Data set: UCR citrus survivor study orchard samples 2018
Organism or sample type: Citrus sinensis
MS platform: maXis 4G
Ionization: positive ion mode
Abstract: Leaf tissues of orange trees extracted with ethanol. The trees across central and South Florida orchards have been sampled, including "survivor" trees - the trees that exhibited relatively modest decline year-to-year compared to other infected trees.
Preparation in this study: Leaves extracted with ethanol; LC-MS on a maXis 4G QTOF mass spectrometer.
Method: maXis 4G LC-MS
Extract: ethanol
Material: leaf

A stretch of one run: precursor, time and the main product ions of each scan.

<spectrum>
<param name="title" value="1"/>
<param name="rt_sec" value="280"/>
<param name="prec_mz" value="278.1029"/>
<mz>110.1030 113.0607 121.0292 122.0337 129.0678 155.0856 166.0488 177.0418 190.1230 192.1414 230.0497 241.1676 244.0696 250.0305 250.0757 267.0355 267.0901 278.1025</mz>
<h>6 19 10 7 6 9 100 6 7 9 7 6 6 6 6 7 6 25</h>
</spectrum>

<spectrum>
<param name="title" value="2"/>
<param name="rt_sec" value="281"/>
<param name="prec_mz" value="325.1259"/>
<mz>134.0575 183.0819 185.0588 203.0328 211.0752 217.0521 239.0717 241.0502 251.0922 253.0841 259.1049 271.0967 281.0849 285.1103 297.1143 308.0959 323.1526 325.1268</mz>
<h>2 2 2 2 3 1 4 1 4 1 1 5 2 3 2 2 1 100</h>
</spectrum>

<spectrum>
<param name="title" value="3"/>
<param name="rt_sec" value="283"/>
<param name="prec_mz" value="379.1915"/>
<mz>95.0103 159.0087 160.0105 161.0039 177.0195 313.1503 379.1927</mz>
<h>12 100 3 3 1 2 13</h>
</spectrum>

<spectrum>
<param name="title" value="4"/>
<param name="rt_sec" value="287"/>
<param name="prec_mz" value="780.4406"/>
<mz>125.0700 134.0600 135.0634 159.0905 199.0885 200.1043 256.1437 275.1131 284.1429 285.1344 288.1542 306.1591 307.1635 397.2213 510.3147 737.4300 777.3953 780.4360</mz>
<h>12 98 26 22 13 18 78 16 24 14 15 95 52 21 12 16 16 100</h>
</spectrum>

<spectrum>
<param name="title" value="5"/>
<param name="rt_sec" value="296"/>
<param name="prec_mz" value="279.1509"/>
<mz>115.0560 115.0799 119.0465 129.0701 144.0819 145.0850 147.0474 147.1212 155.0904 162.0890 204.0824 214.0493 218.0002 220.1433 233.0975 247.0858 262.1617 279.1475</mz>
<h>11 17 8 9 100 15 23 7 7 9 10 9 8 9 7 7 7 18</h>
</spectrum>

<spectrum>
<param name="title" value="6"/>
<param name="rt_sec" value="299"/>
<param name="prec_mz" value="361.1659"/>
<mz>203.0327 204.0670 205.0479 216.0704 231.0649 233.0440 234.0516 247.0598 248.0626 258.1128 259.1089 273.1096 289.1079 290.1124 315.1599 316.1630 343.1505 361.1639</mz>
<h>10 13 20 7 9 90 8 39 8 76 24 10 100 14 28 10 8 17</h>
</spectrum>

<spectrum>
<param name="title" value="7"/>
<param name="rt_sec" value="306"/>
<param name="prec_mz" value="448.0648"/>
<mz>114.0876 136.0201 159.0457 165.9784 166.9822 167.0751 194.0095 195.0151 196.0071 197.0945 200.1086 237.0528 245.0813 281.0769 282.0811 283.0795 425.2003 448.0643</mz>
<h>1 3 2 8 2 2 100 8 6 1 5 1 1 21 4 2 2 18</h>
</spectrum>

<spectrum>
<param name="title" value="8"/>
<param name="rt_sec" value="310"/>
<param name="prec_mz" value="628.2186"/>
<mz>137.0263 196.1107 217.0170 245.0793 259.0631 322.1106 324.0862 330.1643 339.1114 340.1120 354.1368 355.1390 356.1492 357.1565 369.1276 382.1323 514.1158 628.2208</mz>
<h>6 7 5 5 5 5 7 10 9 9 34 15 11 7 5 28 8 100</h>
</spectrum>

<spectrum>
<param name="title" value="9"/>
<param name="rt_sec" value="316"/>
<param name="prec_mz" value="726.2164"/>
<mz>133.1016 165.0865 215.1054 217.1059 302.1031 313.0716 335.0545 343.1170 365.1007 366.1054 381.0755 381.2552 383.1440 395.0715 410.0965 423.1573 425.1222 426.1217</mz>
<h>6 5 24 5 10 6 14 12 52 21 9 7 26 13 9 10 100 20</h>
</spectrum>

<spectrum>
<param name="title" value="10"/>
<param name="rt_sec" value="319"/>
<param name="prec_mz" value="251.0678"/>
<mz>134.0600 251.0678</mz>
<h>2 100</h>
</spectrum>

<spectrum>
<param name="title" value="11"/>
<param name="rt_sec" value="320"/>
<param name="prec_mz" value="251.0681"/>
<mz>134.0622 251.0688</mz>
<h>4 100</h>
</spectrum>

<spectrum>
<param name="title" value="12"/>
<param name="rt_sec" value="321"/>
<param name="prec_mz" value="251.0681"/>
<mz>134.0611 251.0691</mz>
<h>1 100</h>
</spectrum>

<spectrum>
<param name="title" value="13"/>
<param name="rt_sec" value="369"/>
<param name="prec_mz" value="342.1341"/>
<mz>105.0318 119.0503 120.0444 121.0271 121.0472 138.0569 161.0988 186.0905 204.1029 205.0898 206.0914 229.0842 264.0646 283.0974 293.0786 310.0686 330.0788 340.1176</mz>
<h>3 3 100 6 9 5 6 4 19 10 2 2 2 3 2 11 2 24</h>
</spectrum>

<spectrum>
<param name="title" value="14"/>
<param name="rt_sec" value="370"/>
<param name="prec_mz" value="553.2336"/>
<mz>267.0654 275.1287 280.2626 281.0795 295.0967 297.1105 298.2748 311.1301 448.1414 450.1228 465.1445 466.1492 480.1692 481.1716 495.1917 496.1957 550.2187 553.2346</mz>
<h>12 11 52 15 16 67 28 13 9 10 34 13 42 14 100 30 20 54</h>
</spectrum>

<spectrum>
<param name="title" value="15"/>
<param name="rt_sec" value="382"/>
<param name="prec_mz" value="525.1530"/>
<mz>105.0335 196.1114 253.0466 254.1196 265.0842 266.0884 267.0624 268.0673 281.0787 282.0827 282.1495 283.0901 295.0947 299.0885 307.0913 321.1126 523.2911 525.1530</mz>
<h>5 4 10 10 37 5 33 3 100 14 6 6 5 14 6 5 4 60</h>
</spectrum>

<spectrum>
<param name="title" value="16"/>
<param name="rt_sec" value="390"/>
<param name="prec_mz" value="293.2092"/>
<mz>82.0641 93.0682 94.0673 134.0543 175.0408 185.0670 236.0733 251.0679 252.0729 269.0737 273.1100 276.2737 278.1227 280.0613 281.0738 289.0898 290.0815 293.2093</mz>
<h>3 2 2 3 3 3 2 44 9 5 2 4 2 3 2 2 6 100</h>
</spectrum>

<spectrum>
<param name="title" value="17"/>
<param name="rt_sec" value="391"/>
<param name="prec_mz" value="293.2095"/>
<mz>83.0840 92.0494 97.1002 111.0429 114.0891 134.0602 184.0918 211.1013 246.0970 248.0793 251.0691 251.9401 252.0718 262.1297 263.1279 269.0833 275.2011 293.2096</mz>
<h>3 3 3 4 3 3 3 3 3 3 63 3 3 3 3 3 8 100</h>
</spectrum>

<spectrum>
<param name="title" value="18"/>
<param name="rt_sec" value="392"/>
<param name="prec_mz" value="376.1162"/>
<mz>95.0870 106.0791 159.0107 175.0408 188.0508 245.0854 247.0999 248.9904 271.0610 273.0750 286.0715 291.0825 317.0592 354.1396 356.1472 365.0721 367.1041 376.1195</mz>
<h>5 4 4 4 4 5 4 3 5 4 4 5 4 5 3 4 10 100</h>
</spectrum>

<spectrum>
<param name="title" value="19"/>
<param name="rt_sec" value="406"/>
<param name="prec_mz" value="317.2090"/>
<mz>81.0313 95.0870 97.0266 107.0863 147.1176 175.0397 189.0547 194.0457 203.0336 203.1812 217.0497 243.1727 244.1786 259.0960 260.1006 269.1382 315.1513 317.2093</mz>
<h>64 7 27 10 7 10 7 10 62 8 21 57 17 100 38 9 32 20</h>
</spectrum>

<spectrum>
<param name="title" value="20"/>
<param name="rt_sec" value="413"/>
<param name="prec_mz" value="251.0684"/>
<mz>107.0863 109.0636 146.0232 161.0616 169.0977 178.0791 180.0723 182.0938 193.1214 194.1066 195.0643 205.1398 207.1063 213.0977 220.0656 233.1284 239.0893 251.0703</mz>
<h>4 3 3 5 3 3 3 3 3 3 9 4 3 3 3 3 3 100</h>
</spectrum>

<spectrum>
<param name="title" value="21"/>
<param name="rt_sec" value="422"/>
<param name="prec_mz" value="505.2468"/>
<mz>168.0822 181.0876 196.1128 203.0708 222.0897 229.0840 251.0685 259.0967 266.1542 281.0792 306.1465 337.2758 347.1818 363.2905 503.1722 503.2786 503.3063 505.2480</mz>
<h>4 9 6 5 14 4 9 18 11 14 19 7 6 6 3 4 5 100</h>
</spectrum>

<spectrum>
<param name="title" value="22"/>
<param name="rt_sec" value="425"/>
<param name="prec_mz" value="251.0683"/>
<mz>133.0656 167.0468 177.0179 182.0536 183.0682 193.0486 194.0936 195.0606 196.0708 201.0587 207.0953 208.1043 223.2103 232.1045 233.1874 235.1458 249.1142 251.0679</mz>
<h>6 4 3 3 7 5 6 6 5 3 4 3 5 8 4 4 21 100</h>
</spectrum>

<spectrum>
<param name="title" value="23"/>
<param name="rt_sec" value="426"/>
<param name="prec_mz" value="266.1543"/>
<mz>123.1142 131.0487 142.0644 167.0736 168.0791 180.0795 181.0892 182.0946 192.0797 193.0866 194.0943 195.0982 196.1132 197.1147 208.1077 238.1589 251.1346 266.1558</mz>
<h>10 10 10 14 22 26 100 20 18 13 14 9 71 15 18 19 10 94</h>
</spectrum>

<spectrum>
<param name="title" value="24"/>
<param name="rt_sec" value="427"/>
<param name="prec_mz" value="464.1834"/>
<mz>120.0443 159.1173 199.1095 201.1641 222.0903 223.0919 238.0833 240.0949 265.0839 266.0865 267.0905 311.2607 382.1112 464.1830</mz>
<h>1 1 1 1 16 3 1 2 100 22 2 1 1 73</h>
</spectrum>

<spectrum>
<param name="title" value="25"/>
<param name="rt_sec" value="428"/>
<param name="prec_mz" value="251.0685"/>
<mz>105.0335 113.9976 116.9867 137.0635 145.1034 149.0062 152.8560 159.0312 160.8168 173.0573 194.0441 195.0597 196.1174 220.0643 224.1088 237.0667 249.1856 251.0692</mz>
<h>19 7 6 7 10 12 7 8 8 6 7 8 6 7 8 6 6 100</h>
</spectrum>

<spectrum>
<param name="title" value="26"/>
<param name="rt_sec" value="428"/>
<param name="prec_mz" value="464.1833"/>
<mz>133.1022 135.1217 145.1074 155.0100 165.0204 187.1515 200.1073 222.0882 223.0902 229.0975 240.0983 265.0852 266.0892 311.2584 319.7840 327.2982 461.3218 464.1841</mz>
<h>4 3 3 8 3 3 19 11 5 3 4 100 11 19 3 3 4 57</h>
</spectrum>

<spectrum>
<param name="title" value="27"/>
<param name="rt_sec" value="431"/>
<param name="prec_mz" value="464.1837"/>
<mz>147.1174 149.1317 159.0343 161.1336 199.1484 200.1059 222.0892 223.0924 265.0840 266.0877 295.2445 355.1232 373.1324 401.1348 412.2241 439.1754 457.1949 464.1843</mz>
<h>5 4 5 4 3 6 15 4 100 12 4 3 5 4 3 3 7 88</h>
</spectrum>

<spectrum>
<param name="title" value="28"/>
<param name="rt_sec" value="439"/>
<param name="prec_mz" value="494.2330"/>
<mz>104.1075 181.0898 184.0740 196.1124 208.1117 213.0581 236.1501 246.1264 265.0862 266.1544 267.1024 422.1714 476.2193 477.2372 478.2409 478.3281 480.1703 494.2361</mz>
<h>28 23 100 18 19 94 72 17 44 26 21 22 47 17 18 19 17 65</h>
</spectrum>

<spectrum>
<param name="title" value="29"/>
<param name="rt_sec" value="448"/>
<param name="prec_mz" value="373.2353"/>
<mz>135.0437 229.0887 256.0967 271.0925 285.0614 287.0775 311.0684 313.0787 315.1007 326.0969 335.1263 341.1245 344.1265 370.1631 371.1132 371.1723 371.2735 373.2386</mz>
<h>5 3 3 6 6 7 5 5 4 3 9 15 3 5 4 63 13 100</h>
</spectrum>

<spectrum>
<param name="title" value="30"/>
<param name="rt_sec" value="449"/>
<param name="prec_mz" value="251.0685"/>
<mz>81.0687 91.0564 118.9212 121.1017 136.9301 164.9616 182.9740 193.0891 194.0987 195.1072 200.9852 210.1295 218.9937 222.0897 234.1302 246.9855 249.1087 251.0707</mz>
<h>50 26 49 18 93 65 48 17 25 20 41 100 24 25 37 35 21 96</h>
</spectrum>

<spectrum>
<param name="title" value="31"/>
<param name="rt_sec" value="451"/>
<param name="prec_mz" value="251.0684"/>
<mz>81.0707 91.0528 118.9236 136.9353 139.0091 154.9394 161.1307 164.9637 182.9732 194.0910 195.0667 196.1078 200.9813 218.9926 224.1764 236.1172 238.9971 251.0699</mz>
<h>19 12 26 14 13 22 13 21 23 13 15 16 17 13 10 16 16 100</h>
</spectrum>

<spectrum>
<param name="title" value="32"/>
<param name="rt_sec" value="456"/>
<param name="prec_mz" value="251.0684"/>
<mz>95.0869 118.9191 135.0798 181.0815 181.1558 193.1013 194.0960 200.9916 201.9900 203.0843 220.1145 220.9935 222.1246 228.0871 235.1347 240.2998 248.0183 251.0695</mz>
<h>10 12 6 6 10 14 10 9 6 6 6 7 6 6 9 7 8 100</h>
</spectrum>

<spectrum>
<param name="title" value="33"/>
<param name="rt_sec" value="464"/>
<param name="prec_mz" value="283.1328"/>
<mz>131.0498 155.0859 159.0439 165.0659 167.0825 168.0446 182.0745 183.0801 189.0552 190.0565 203.0702 210.0666 211.0733 262.0748 265.0654 271.0799 272.0728 280.0857</mz>
<h>19 9 4 5 6 5 4 4 50 11 7 5 7 69 5 100 7 25</h>
</spectrum>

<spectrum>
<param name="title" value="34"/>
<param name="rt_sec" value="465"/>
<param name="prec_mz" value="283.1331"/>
<mz>131.0483 159.0370 165.0696 168.0430 182.0727 183.0795 189.0531 190.0533 203.0733 210.0705 225.0937 236.0492 255.0731 262.0749 271.0804 272.0833 280.0872 283.1369</mz>
<h>14 10 7 4 8 8 16 6 6 10 9 4 4 53 100 5 13 14</h>
</spectrum>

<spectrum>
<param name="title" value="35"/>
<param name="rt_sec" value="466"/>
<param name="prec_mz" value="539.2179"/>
<mz>201.0417 229.0392 233.1183 234.1264 244.0604 245.0674 248.1444 250.1606 251.1617 272.0550 273.0580 274.0720 313.1425 481.1777 495.3468 521.2084 522.2122 539.2181</mz>
<h>11 3 4 8 61 8 7 21 5 100 15 16 9 3 4 24 11 39</h>
</spectrum>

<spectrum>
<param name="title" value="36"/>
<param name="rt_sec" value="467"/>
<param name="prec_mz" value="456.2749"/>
<mz>115.0751 116.0777 121.0296 160.1183 187.0389 189.0518 203.0694 229.0866 230.0916 235.1012 278.1406 294.1342 295.1394 311.2584 383.2974 384.3098 454.2543 456.2754</mz>
<h>70 4 3 2 2 2 2 22 3 5 2 9 3 3 5 2 3 100</h>
</spectrum>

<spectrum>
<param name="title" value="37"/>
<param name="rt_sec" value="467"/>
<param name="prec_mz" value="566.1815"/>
<mz>226.1218 250.1610 266.1534 272.0580 280.0640 281.0680 283.0450 287.0783 288.0893 308.0526 310.1090 322.0716 323.0763 324.1256 335.1301 338.1028 343.2259 566.1820</mz>
<h>5 4 4 4 4 4 8 8 14 9 4 5 6 4 4 16 4 100</h>
</spectrum>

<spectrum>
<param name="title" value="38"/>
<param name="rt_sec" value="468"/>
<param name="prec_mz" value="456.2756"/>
<mz>113.0593 115.0746 116.0780 121.0283 122.0314 161.1345 175.0391 180.0669 229.0862 230.0899 233.0830 235.0959 292.1154 293.1262 294.1361 454.1997 454.2592 456.2757</mz>
<h>9 71 8 53 8 7 6 10 49 8 11 6 8 7 7 6 56 100</h>
</spectrum>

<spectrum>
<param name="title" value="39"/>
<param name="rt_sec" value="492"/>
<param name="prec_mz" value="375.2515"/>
<mz>121.0285 135.1183 141.0130 149.0121 153.1255 159.0777 192.0683 213.0546 241.1565 250.9823 270.9754 273.0755 279.0776 314.0735 321.1151 373.1246 373.2374 375.2500</mz>
<h>39 2 2 2 2 2 2 3 2 2 2 3 2 3 3 3 6 100</h>
</spectrum>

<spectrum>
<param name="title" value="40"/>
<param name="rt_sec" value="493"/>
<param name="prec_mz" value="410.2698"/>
<mz>86.0232 107.0483 107.0850 121.0284 121.0996 162.0537 164.0712 165.0761 180.0665 181.0690 220.1715 221.1578 248.1290 249.1307 327.1062 342.2041 355.1398 410.2709</mz>
<h>6 2 2 25 2 2 18 2 73 8 2 4 10 2 2 3 2 100</h>
</spectrum>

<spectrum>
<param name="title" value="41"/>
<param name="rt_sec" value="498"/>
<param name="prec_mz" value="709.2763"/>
<mz>187.0766 202.0856 212.0718 214.0847 251.0684 259.0919 286.1431 335.2562 404.1076 460.1773 461.1764 479.1860 529.3896 544.2302 545.2336 664.2573 707.4847 709.2786</mz>
<h>43 32 23 61 22 22 28 26 40 100 27 19 39 85 35 22 66 32</h>
</spectrum>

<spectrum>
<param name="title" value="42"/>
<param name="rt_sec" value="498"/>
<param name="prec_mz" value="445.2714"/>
<mz>79.0553 81.0689 98.9841 109.1034 133.1003 137.1328 155.0095 156.0119 183.0413 184.0444 188.0692 189.0765 245.2286 263.2343 387.1164 443.1859 443.2939 443.3346</mz>
<h>5 5 14 8 6 5 30 5 100 5 21 8 6 11 5 17 14 19</h>
</spectrum>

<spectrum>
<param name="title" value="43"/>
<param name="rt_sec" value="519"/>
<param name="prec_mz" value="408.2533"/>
<mz>86.0234 121.0285 147.0691 148.0761 152.0701 161.1336 164.0724 173.0964 180.0649 187.0748 188.0794 230.1198 246.0715 246.1137 247.1142 248.1269 405.1265 408.2536</mz>
<h>7 18 6 2 7 1 5 8 11 17 2 5 2 46 6 2 2 100</h>
</spectrum>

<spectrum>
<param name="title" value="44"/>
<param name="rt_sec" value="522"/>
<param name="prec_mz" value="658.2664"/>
<mz>243.0609 258.0755 285.0642 286.0716 287.0806 297.0768 300.0849 301.0881 302.1030 334.1188 357.1840 381.2774 403.1861 432.2475 539.3066 555.3033 611.3569 658.2648</mz>
<h>20 30 18 43 17 16 59 32 50 15 19 31 49 21 18 20 21 100</h>
</spectrum>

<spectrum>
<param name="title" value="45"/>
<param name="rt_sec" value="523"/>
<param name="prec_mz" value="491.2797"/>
<mz>161.1309 180.0814 181.0895 182.0934 184.1152 196.1129 220.1079 245.0810 250.1600 252.1746 253.1787 257.0806 259.0960 271.0960 313.1446 314.1497 363.2929 491.2827</mz>
<h>5 4 12 6 5 32 3 4 4 84 11 16 4 4 100 12 8 4</h>
</spectrum>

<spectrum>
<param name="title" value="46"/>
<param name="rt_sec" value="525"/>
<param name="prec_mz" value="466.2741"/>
<mz>129.0703 168.0794 196.1120 201.0958 209.1029 220.1126 224.1443 229.0869 234.1284 235.1330 236.1381 250.1593 251.1636 260.1409 261.1519 316.2036 449.2722 466.2737</mz>
<h>5 6 4 5 4 18 5 5 18 12 5 100 26 5 5 7 5 78</h>
</spectrum>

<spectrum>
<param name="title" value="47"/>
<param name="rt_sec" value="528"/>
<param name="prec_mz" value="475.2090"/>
<mz>81.0682 86.0949 183.0421 197.0832 229.0844 243.1040 250.1577 251.0695 270.1864 281.2200 319.1943 325.1458 351.2897 415.1882 416.1825 453.1688 473.2655 475.2100</mz>
<h>3 6 5 4 8 3 4 8 3 2 3 4 13 5 3 5 10 100</h>
</spectrum>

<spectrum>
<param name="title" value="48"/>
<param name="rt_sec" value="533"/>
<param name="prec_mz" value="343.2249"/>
<mz>81.0304 93.0721 119.0828 123.0798 125.0591 143.0668 163.1457 188.0293 191.0877 229.0892 232.0444 232.7810 243.1737 244.1770 261.1889 299.0785 341.1548 343.2271</mz>
<h>9 3 2 4 7 4 3 3 3 3 2 2 11 2 2 3 4 100</h>
</spectrum>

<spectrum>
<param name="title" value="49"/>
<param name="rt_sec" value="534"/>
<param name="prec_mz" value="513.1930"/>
<mz>175.0375 225.0582 227.0703 229.0865 245.0806 251.0694 259.0428 259.0981 282.0813 285.1165 411.1229 412.1301 510.2870 510.3759 511.2550 511.2890 511.3373 513.1932</mz>
<h>2 3 6 3 9 3 13 5 3 3 16 4 5 2 4 2 3 100</h>
</spectrum>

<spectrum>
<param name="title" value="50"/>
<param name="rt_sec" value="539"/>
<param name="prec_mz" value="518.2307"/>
<mz>135.1177 161.1358 193.0878 244.0710 251.1628 257.0081 257.0807 259.0969 313.1464 340.1234 357.0116 357.1328 379.3193 386.6730 406.6753 516.2321 516.3228 518.2295</mz>
<h>8 9 6 7 10 9 7 36 16 8 6 12 7 6 6 9 7 100</h>
</spectrum>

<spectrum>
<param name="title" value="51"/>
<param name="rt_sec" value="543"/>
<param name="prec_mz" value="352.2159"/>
<mz>79.0563 81.0723 95.0872 110.9757 121.1024 128.9851 135.1174 146.9976 163.0918 172.1028 186.0977 195.1037 204.1090 213.1159 232.1230 333.2552 350.1423 352.2147</mz>
<h>5 10 15 7 6 6 5 4 5 7 14 59 49 5 11 6 11 100</h>
</spectrum>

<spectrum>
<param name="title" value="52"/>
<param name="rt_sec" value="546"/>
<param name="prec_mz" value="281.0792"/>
<mz>88.0277 111.1170 159.0344 165.0476 171.0759 175.0484 177.1192 200.0783 201.0543 206.0723 209.0479 229.0487 243.1398 266.1351 266.1697 269.1079 279.1171 281.0762</mz>
<h>7 7 7 10 8 9 7 6 8 8 10 6 10 7 10 6 6 100</h>
</spectrum>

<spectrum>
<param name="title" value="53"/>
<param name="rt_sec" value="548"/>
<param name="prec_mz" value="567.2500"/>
<mz>194.0968 201.0437 220.1097 232.1139 234.1273 235.1344 244.0602 245.0632 250.1602 251.1634 272.0551 273.0600 274.0697 293.1819 311.1915 521.2067 522.2136 567.2524</mz>
<h>6 10 5 6 26 9 60 11 48 12 100 27 19 6 6 85 31 66</h>
</spectrum>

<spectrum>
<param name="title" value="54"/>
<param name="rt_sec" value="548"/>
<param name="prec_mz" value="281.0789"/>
<mz>85.0267 114.0965 159.1208 175.0415 187.9310 205.0079 209.1267 229.0867 230.0952 231.9635 234.0808 239.1603 241.1082 257.1240 266.1720 266.2544 277.1198 281.0806</mz>
<h>7 8 10 14 8 7 7 21 10 9 7 10 9 10 12 7 8 100</h>
</spectrum>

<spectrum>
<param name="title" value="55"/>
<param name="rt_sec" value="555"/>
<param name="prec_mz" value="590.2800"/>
<mz>257.0777 271.0976 313.1469 321.1770 332.1208 341.1233 350.1307 408.2186 411.3633 412.3685 487.6801 488.1848 488.6896 489.1914 490.1840 522.2188 522.7149 523.2262</mz>
<h>6 6 10 7 23 42 11 6 100 21 6 74 45 9 6 26 13 7</h>
</spectrum>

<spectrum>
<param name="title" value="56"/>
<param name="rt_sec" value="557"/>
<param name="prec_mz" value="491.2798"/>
<mz>161.1326 181.0870 196.1129 203.0329 215.0348 220.1113 229.0486 234.1271 235.1357 236.1400 245.0837 250.1598 251.1639 252.1736 257.0804 271.0961 313.1451 314.1483</mz>
<h>4 3 5 2 3 10 2 15 14 3 2 100 12 10 10 5 50 9</h>
</spectrum>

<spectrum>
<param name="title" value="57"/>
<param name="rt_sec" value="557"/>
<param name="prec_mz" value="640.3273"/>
<mz>121.0291 150.0530 161.1320 166.0502 175.0388 199.1114 203.0701 257.0400 257.0828 259.0967 313.1438 328.1947 396.2538 397.2557 440.2414 573.2076 596.3982 640.3277</mz>
<h>14 12 12 80 21 12 62 9 14 10 22 12 100 21 27 14 12 54</h>
</spectrum>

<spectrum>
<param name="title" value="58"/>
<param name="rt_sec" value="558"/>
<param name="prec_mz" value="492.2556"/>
<mz>161.1316 181.0879 194.0956 196.1112 220.1123 221.1192 229.0867 234.1277 235.1351 236.1386 250.1596 251.1629 252.1744 253.1781 257.0816 271.0948 313.1443 314.1470</mz>
<h>2 3 3 4 11 3 2 19 15 3 100 17 12 2 5 3 24 6</h>
</spectrum>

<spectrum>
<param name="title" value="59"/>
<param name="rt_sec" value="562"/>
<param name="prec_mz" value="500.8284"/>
<mz>100.0757 105.0705 121.1013 133.0997 159.1160 161.1338 173.1311 185.1330 201.1663 251.1794 259.0954 295.2430 373.7478 430.2900 498.3155 498.3951 499.3143 500.8282</mz>
<h>2 2 3 2 3 3 3 2 4 3 4 3 2 3 2 100 2 65</h>
</spectrum>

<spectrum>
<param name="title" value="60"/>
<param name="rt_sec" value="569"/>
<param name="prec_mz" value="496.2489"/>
<mz>182.1007 184.1106 203.0291 215.0346 243.1029 250.1579 257.0811 258.0848 259.0992 267.0984 271.0979 313.1428 314.1467 315.1523 440.1870 441.1880 493.3184 496.2521</mz>
<h>5 22 8 7 6 5 20 8 7 7 13 100 16 8 11 7 6 17</h>
</spectrum>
